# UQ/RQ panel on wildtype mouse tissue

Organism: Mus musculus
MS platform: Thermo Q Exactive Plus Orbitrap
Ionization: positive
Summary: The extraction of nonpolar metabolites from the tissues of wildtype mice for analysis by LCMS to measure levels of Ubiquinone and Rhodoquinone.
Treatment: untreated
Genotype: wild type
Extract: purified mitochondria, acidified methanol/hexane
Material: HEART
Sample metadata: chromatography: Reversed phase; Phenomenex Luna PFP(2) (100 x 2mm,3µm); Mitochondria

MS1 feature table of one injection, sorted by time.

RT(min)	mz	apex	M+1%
10.15	802.476	1.7e4	-
10.15	876.552	1.6e4	-
10.15	844.620	2.4e4	-
10.15	842.571	1.6e4	-
10.15	859.539	2.4e4	-
10.15	928.771	2.3e4	-
10.15	844.463	1.7e4	-
10.16	763.619	2.6e4	-
10.16	724.530	2.2e4	-
10.16	810.694	1.7e4	-
10.17	908.645	1.7e4	-
10.18	816.685	4.5e4	-
10.18	885.566	1.8e4	-
10.19	865.589	1.9e4	-
10.19	832.586	1.6e4	-
10.19	814.529	4.8e4	-
10.19	631.556	2.0e4	-
10.19	748.517	1.6e4	-
10.20	720.556	2.2e4	-
10.21	832.598	1.7e4	-
10.21	859.527	1.7e4	-
10.22	885.544	1.8e4	-
10.22	820.592	1.9e4	-
10.23	908.634	1.7e4	-
10.24	749.528	2.0e4	-
10.24	928.755	1.6e4	-
10.25	794.567	2.5e4	-
10.25	810.581	3.8e4	-
10.25	817.685	1.6e4	-
10.25	859.532	2.0e4	-
10.27	749.528	1.9e4	-
10.28	650.521	2.7e4	-
10.28	885.566	1.7e4	-
10.29	839.553	2.1e4	-
10.29	908.635	1.8e4	-
10.29	874.743	1.6e4	-
10.29	872.626	2.0e4	-
10.30	928.767	2.5e4	-
10.30	631.554	1.9e4	-
10.30	872.637	1.7e4	-
10.32	828.521	1.8e4	-
10.33	927.759	2.1e4	-
10.33	763.619	3.1e4	-
10.33	752.529	1.7e4	-
10.33	832.588	1.6e4	-
10.34	882.615	2.7e4	-
10.34	776.556	1.6e4	-
10.35	832.599	1.6e4	-
10.35	649.519	4.7e4	-
10.35	885.570	1.7e4	-
10.35	817.686	1.8e4	-
10.36	828.511	1.9e4	-
10.36	874.741	1.6e4	-
10.37	881.600	1.6e4	-
10.37	828.521	2.1e4	-
10.38	872.626	1.7e4	-
10.38	885.546	2.2e4	-
10.38	902.570	1.6e4	-
10.38	786.495	3.5e4	-
10.40	813.679	3.1e4	-
10.40	830.554	1.7e4	-
10.40	892.649	2.0e4	-
10.41	858.511	2.1e4	-
10.41	908.636	1.6e4	-
10.41	872.634	1.7e4	-
10.42	839.551	1.9e4	-
10.43	786.506	2.5e4	-
10.43	885.556	1.6e4	-
10.44	892.653	2.2e4	-
10.44	748.517	1.6e4	-
10.45	872.638	1.6e4	-
10.45	780.559	1.9e4	-
10.47	749.522	1.8e4	-
10.47	814.551	4.2e4	-
10.48	650.524	2.2e4	-
10.48	885.561	1.8e4	-
10.50	832.603	1.9e4	-
10.50	749.524	1.7e4	-
10.51	780.552	1.6e4	-
10.51	891.631	1.6e4	-
10.51	814.529	4.2e4	-
10.52	872.634	1.8e4	53
10.52	865.586	1.7e4	-
10.52	828.530	1.8e4	-
10.53	820.601	1.8e4	-
10.53	763.619	2.8e4	-
10.54	885.563	1.8e4	-
10.55	813.526	5.1e4	77
10.55	748.531	1.8e4	-
10.55	832.607	1.7e4	-
10.55	814.551	3.7e4	-
10.56	874.745	1.7e4	-
10.57	907.614	2.5e4	-
10.57	752.531	1.6e4	-
10.57	780.553	1.9e4	-
10.58	928.765	2.1e4	-
10.58	650.522	1.7e4	-
10.59	857.515	2.6e4	-
10.59	811.586	1.8e4	-
10.60	716.524	2.1e4	-
10.61	813.694	2.4e4	-
10.61	828.535	1.9e4	-
10.61	817.686	1.8e4	-
10.63	814.552	3.8e4	-
10.63	724.529	2.3e4	-
10.64	874.743	1.6e4	-
10.65	813.696	2.6e4	-
10.65	814.553	3.6e4	-
10.66	814.528	3.6e4	-
10.66	828.524	2.0e4	-
10.66	811.595	1.6e4	-
10.67	857.512	2.5e4	-
10.68	780.552	1.9e4	-
10.68	776.558	1.6e4	-
10.68	813.678	2.4e4	-
10.68	858.509	2.2e4	-
10.68	885.547	1.9e4	47
10.68	928.766	1.9e4	-
10.70	872.628	1.6e4	-
10.70	820.594	1.7e4	-
10.71	813.696	2.7e4	-
10.71	748.533	1.6e4	-
10.72	752.529	1.6e4	-
10.72	892.654	1.8e4	-
10.75	858.511	2.1e4	-
10.76	890.637	2.2e4	-
10.76	814.554	3.4e4	-
10.77	814.529	3.7e4	-
10.78	885.558	1.8e4	-
10.79	832.510	2.0e4	-
10.79	814.555	3.6e4	-
10.79	828.533	2.0e4	-
10.79	872.634	1.8e4	-
10.80	705.582	1.8e4	-
10.80	880.608	3.1e4	-
10.81	725.533	1.8e4	-
10.81	907.623	2.1e4	-
10.82	832.585	1.6e4	-
10.83	780.556	2.0e4	-
10.84	865.585	1.8e4	-
10.85	814.529	3.5e4	-
10.85	839.550	2.0e4	-
10.85	601.517	1.6e4	-
10.86	928.765	1.9e4	-
10.86	705.587	1.8e4	-
10.86	881.601	1.7e4	-
10.86	892.661	1.6e4	-
10.86	748.519	1.6e4	-
10.86	857.513	2.9e4	-
10.86	885.547	1.8e4	56
10.86	859.528	1.9e4	-
10.87	813.696	2.5e4	-
10.88	680.484	2.1e4	-
10.89	839.555	1.6e4	-
10.94	890.633	1.7e4	54
10.97	848.471	1.8e4	51
10.97	943.486	4.3e4	-
10.98	944.485	2.9e4	-
10.99	907.622	1.8e4	-
11.00	945.484	2.6e4	58
11.02	811.598	1.7e4	-
11.03	724.529	1.6e4	-
11.06	907.622	2.0e4	-
11.06	828.532	1.7e4	-
11.07	813.697	2.6e4	-
11.08	623.504	1.6e4	-
11.09	928.759	1.9e4	-
11.11	705.587	1.8e4	-
11.13	863.569	1.8e4	-
11.13	844.621	1.6e4	-
11.14	828.526	2.0e4	-
11.15	928.765	1.6e4	-
11.17	863.564	2.0e4	-
11.17	926.523	2.1e4	-
11.18	814.531	3.3e4	-
11.19	828.532	2.0e4	-
11.19	752.532	1.7e4	-
11.20	926.520	1.8e4	-
11.21	882.618	2.3e4	-
11.22	814.555	3.1e4	-
11.22	834.254	2.1e4	-
11.22	857.511	2.3e4	-
11.24	907.623	2.0e4	-
11.25	811.597	1.9e4	-
11.25	752.525	1.8e4	-
11.26	828.533	2.1e4	-
11.27	752.539	1.7e4	-
11.28	928.758	1.6e4	-
11.28	858.515	2.3e4	-
11.28	794.569	2.0e4	-
11.29	881.600	1.6e4	-
11.29	814.531	3.5e4	-
11.29	839.561	1.7e4	-
11.30	811.599	1.7e4	-
11.31	752.530	1.6e4	-
11.34	890.623	1.6e4	-
11.36	834.257	2.1e4	-
11.37	833.496	1.6e4	-
11.38	881.597	1.6e4	-
11.38	858.510	1.9e4	-
11.38	828.543	2.1e4	-
11.39	813.698	2.5e4	-
11.41	814.556	3.3e4	-
11.42	813.695	2.6e4	-
11.43	882.620	1.9e4	-
11.44	811.601	1.9e4	-
11.44	752.535	1.8e4	-
11.44	776.559	1.6e4	-
